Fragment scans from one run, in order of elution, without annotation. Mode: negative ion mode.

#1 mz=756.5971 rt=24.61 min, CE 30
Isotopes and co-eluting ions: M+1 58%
227.764   47, 255.233   243, 309.281   218, 337.311   999

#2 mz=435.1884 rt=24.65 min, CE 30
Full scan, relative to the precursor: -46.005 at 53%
57.034   563, 61.988   474, 76.054   464, 87.010   999, 97.067   504, 99.046   759, 107.015   450, 250.059   507, 423.514   528

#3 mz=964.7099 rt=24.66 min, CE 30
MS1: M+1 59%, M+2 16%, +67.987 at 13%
168.044   54, 259.243   68, 303.233   999, 393.374   506

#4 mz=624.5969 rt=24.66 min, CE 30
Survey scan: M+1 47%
50.953   811, 59.899   909, 75.919   830, 82.022   854, 124.963   859, 188.782   971, 199.002   907, 228.057   919, 233.063   903, 234.279   911, 306.141   999, 326.750   961, 344.256   993, 345.754   835, 409.273   963, 437.279   918, 589.348   982

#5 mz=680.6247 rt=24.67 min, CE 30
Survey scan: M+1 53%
58.954   788, 61.988   933, 384.171   808, 507.737   999

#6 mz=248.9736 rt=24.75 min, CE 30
112.987   334, 248.974   999

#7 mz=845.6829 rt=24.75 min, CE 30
78.959   335, 152.997   62, 168.044   999, 281.249   333, 337.312   112, 785.659   958, 786.662   151

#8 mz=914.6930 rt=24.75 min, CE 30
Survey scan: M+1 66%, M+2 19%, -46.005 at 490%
112.987   267, 168.044   47, 253.218   111, 255.233   214, 281.249   999, 365.343   511, 391.359   95, 393.374   43, 590.420   55

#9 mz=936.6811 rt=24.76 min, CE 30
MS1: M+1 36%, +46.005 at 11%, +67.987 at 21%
112.987   999

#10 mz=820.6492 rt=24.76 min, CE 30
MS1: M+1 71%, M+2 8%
255.233   999, 522.393   60

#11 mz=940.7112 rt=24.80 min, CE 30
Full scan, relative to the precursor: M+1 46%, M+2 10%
112.987   162, 281.249   999, 391.358   391

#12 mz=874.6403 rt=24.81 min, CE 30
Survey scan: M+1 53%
71.073   56, 89.025   96, 101.025   113, 140.013   160, 196.039   108, 283.243   346, 327.233   342, 367.359   999, 368.362   55, 422.402   43

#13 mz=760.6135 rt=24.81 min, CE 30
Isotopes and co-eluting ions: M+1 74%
68.996   406, 112.987   999, 255.233   196

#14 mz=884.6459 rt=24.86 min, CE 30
62.024   103, 78.959   187, 104.131   93, 152.997   751, 163.901   104, 281.249   549, 321.790   83, 370.081   83, 379.359   999, 570.790   92, 711.446   92

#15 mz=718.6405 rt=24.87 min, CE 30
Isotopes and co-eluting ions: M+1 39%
82.960   515, 86.118   460, 104.090   492, 138.036   533, 148.123   501, 230.123   510, 300.971   526, 346.968   477, 418.406   999, 461.125   593, 548.838   494, 695.307   705

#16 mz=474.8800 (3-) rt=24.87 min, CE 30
101.581   502, 116.360   502, 166.669   495, 180.678   513, 229.321   523, 372.040   556, 586.005   560, 841.476   642, 1347.308   999

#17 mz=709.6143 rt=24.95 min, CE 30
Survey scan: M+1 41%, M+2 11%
61.988   999

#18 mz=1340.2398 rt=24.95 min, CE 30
237.223   148, 263.238   132, 347.332   59, 364.360   55, 365.343   51, 390.375   523, 406.371   47, 598.595   48, 614.590   86, 616.607   136, 646.617   999

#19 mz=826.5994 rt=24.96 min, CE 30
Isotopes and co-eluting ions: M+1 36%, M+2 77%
76.924   69, 82.009   66, 114.109   79, 155.046   65, 162.037   69, 169.068   70, 188.007   81, 227.860   87, 251.947   84, 276.274   70, 281.249   422, 289.740   77, 309.280   999, 311.296   107, 333.386   80, 336.762   85, 337.311   772, 408.467   69, 411.062   68, 428.771   68, 521.117   72, 630.029   77, 638.996   80, 669.252   77, 727.791   92, 742.809   103, 806.989   74

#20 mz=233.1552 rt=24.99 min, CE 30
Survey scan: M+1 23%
83.051   17, 233.155   999

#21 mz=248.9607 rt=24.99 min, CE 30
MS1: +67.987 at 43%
112.987   999

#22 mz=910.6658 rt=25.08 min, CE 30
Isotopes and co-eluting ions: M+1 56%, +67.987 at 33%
68.996   60, 112.987   999

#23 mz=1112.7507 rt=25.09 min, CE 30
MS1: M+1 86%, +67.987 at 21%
89.025   78, 101.025   97, 112.987   999, 674.649   72

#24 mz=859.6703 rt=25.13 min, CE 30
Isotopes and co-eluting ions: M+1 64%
61.988   999, 78.959   72, 152.997   68, 354.346   59

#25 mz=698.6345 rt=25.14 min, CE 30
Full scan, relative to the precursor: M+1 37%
61.988   339, 99.064   197, 144.849   189, 226.042   190, 358.171   192, 366.374   283, 394.106   198, 408.386   999, 549.423   218

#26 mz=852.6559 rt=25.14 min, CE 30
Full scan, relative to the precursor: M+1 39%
281.249   999, 335.296   120, 391.359   384

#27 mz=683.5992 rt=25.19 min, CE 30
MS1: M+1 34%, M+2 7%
61.988   999, 69.912   48

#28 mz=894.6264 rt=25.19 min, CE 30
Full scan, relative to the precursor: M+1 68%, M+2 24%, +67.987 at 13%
281.249   999, 365.343   311

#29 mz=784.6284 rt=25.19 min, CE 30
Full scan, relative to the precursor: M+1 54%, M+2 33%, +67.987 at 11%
335.296   999, 363.328   42

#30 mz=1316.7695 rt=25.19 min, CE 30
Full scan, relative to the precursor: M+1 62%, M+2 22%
101.025   480, 112.987   999, 113.026   230, 119.036   92, 143.036   122, 161.046   276, 179.057   308, 200.946   47, 221.067   278, 243.048   248, 263.077   55, 274.814   52, 405.102   102, 469.738   57, 648.632   279, 788.126   51, 810.686   69, 852.143   55, 934.764   57, 1067.387   68, 1111.427   66, 1156.760   79, 1180.665   56

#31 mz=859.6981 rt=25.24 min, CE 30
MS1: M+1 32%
61.988   235, 77.060   40, 78.959   556, 112.957   42, 152.997   177, 153.124   42, 161.125   41, 168.044   999, 255.233   224, 281.248   72, 282.252   59, 326.972   45, 353.342   73, 366.800   42, 368.362   44, 474.833   48, 799.674   907

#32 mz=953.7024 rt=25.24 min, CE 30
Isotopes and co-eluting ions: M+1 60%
112.987   999, 825.689   168

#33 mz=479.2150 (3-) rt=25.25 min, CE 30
140.127   782, 215.508   916, 354.796   972, 366.682   933, 400.650   923, 539.307   940, 707.011   999, 1034.408   908

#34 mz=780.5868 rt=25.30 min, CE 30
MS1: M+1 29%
57.034   109, 93.003   66, 97.067   659, 101.025   386, 115.922   999, 158.976   454, 159.067   390, 227.848   107, 227.863   86, 242.246   78, 246.203   66, 255.950   64, 276.701   74, 307.815   83, 317.912   78, 417.494   73, 646.565   80, 752.856   74

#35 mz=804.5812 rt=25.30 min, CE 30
58.898   96, 112.987   123, 140.820   83, 229.135   78, 255.233   567, 270.955   87, 281.249   999, 336.165   91, 662.496   87

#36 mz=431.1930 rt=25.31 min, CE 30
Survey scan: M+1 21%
56.033   437, 69.941   443, 87.009   999, 102.051   447, 152.194   407, 180.021   411, 204.003   459, 230.924   396, 238.991   454, 303.850   465, 420.132   509

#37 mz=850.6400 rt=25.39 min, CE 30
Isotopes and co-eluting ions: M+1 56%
78.959   45, 140.013   88, 196.039   60, 259.243   103, 303.233   999, 304.237   58, 367.359   574

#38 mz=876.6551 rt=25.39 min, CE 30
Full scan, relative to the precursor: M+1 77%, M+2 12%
140.013   84, 285.259   84, 329.249   999, 367.359   704

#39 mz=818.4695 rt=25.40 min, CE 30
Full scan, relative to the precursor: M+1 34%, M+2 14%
134.022   777, 456.983   855, 468.812   999, 552.661   901, 568.623   793, 576.531   867, 653.230   877, 745.179   965

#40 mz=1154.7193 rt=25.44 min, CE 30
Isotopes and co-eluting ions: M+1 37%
101.025   69, 112.987   999, 113.025   67, 814.652   42

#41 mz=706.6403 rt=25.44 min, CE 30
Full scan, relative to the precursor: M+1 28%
53.914   819, 97.105   849, 105.919   897, 140.980   799, 186.156   703, 201.959   920, 227.941   926, 297.320   843, 468.330   815, 571.350   999, 583.996   958, 601.086   983

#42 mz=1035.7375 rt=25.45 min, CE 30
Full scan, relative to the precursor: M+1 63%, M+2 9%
86.914   772, 324.654   865, 848.701   846, 931.131   989, 993.828   929, 1030.739   999

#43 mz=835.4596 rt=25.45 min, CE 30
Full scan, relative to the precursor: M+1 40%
61.988   999

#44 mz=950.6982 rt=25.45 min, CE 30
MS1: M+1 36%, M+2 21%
68.996   242, 112.987   999

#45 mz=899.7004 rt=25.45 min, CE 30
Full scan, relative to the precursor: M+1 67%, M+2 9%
70.020   379, 78.959   518, 91.965   87, 113.863   72, 118.159   82, 133.822   91, 144.180   79, 152.958   77, 152.997   999, 172.812   78, 211.163   86, 275.019   97, 279.139   81, 281.249   490, 282.251   152, 289.171   92, 379.201   83, 393.375   949, 394.378   771, 408.651   94, 530.369   146, 548.381   97, 591.348   101, 791.506   91, 843.595   89

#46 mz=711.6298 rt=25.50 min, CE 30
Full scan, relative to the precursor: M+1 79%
61.988   999

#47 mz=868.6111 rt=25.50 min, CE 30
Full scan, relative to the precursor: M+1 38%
253.217   384, 281.249   999, 282.252   48, 305.249   107, 339.327   328, 367.358   122

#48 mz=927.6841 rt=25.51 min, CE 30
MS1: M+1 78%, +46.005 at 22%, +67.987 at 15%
112.987   999, 281.249   55, 799.671   54

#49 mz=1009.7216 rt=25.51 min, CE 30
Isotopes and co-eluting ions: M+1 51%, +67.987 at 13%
89.025   999, 101.025   542, 120.089   507, 133.078   642, 173.046   827, 182.084   584, 186.171   558, 188.104   545, 189.194   505, 210.915   510, 227.795   788, 227.805   692, 241.930   602, 291.247   514, 316.086   636, 329.034   523, 451.937   560, 469.207   562, 527.514   625, 832.974   700, 894.754   650, 938.885   578, 957.794   651

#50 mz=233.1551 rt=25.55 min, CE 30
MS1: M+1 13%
83.051   18, 233.155   999

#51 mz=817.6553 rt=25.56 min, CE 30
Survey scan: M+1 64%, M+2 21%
71.077   17, 76.102   12, 81.928   12, 111.984   11, 139.170   11, 150.033   19, 153.020   14, 170.834   14, 182.023   59, 203.072   16, 231.734   13, 289.798   12, 463.774   14, 647.702   16, 654.340   14, 773.664   126, 817.655   999

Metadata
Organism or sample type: Homo sapiens
Mass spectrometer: Thermo Q Exactive Orbitrap
Preparation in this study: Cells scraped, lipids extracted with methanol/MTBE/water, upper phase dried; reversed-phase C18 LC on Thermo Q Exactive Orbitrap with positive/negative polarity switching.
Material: pancreatic cancer cells
Strain: MiaPaCa-2
Extract: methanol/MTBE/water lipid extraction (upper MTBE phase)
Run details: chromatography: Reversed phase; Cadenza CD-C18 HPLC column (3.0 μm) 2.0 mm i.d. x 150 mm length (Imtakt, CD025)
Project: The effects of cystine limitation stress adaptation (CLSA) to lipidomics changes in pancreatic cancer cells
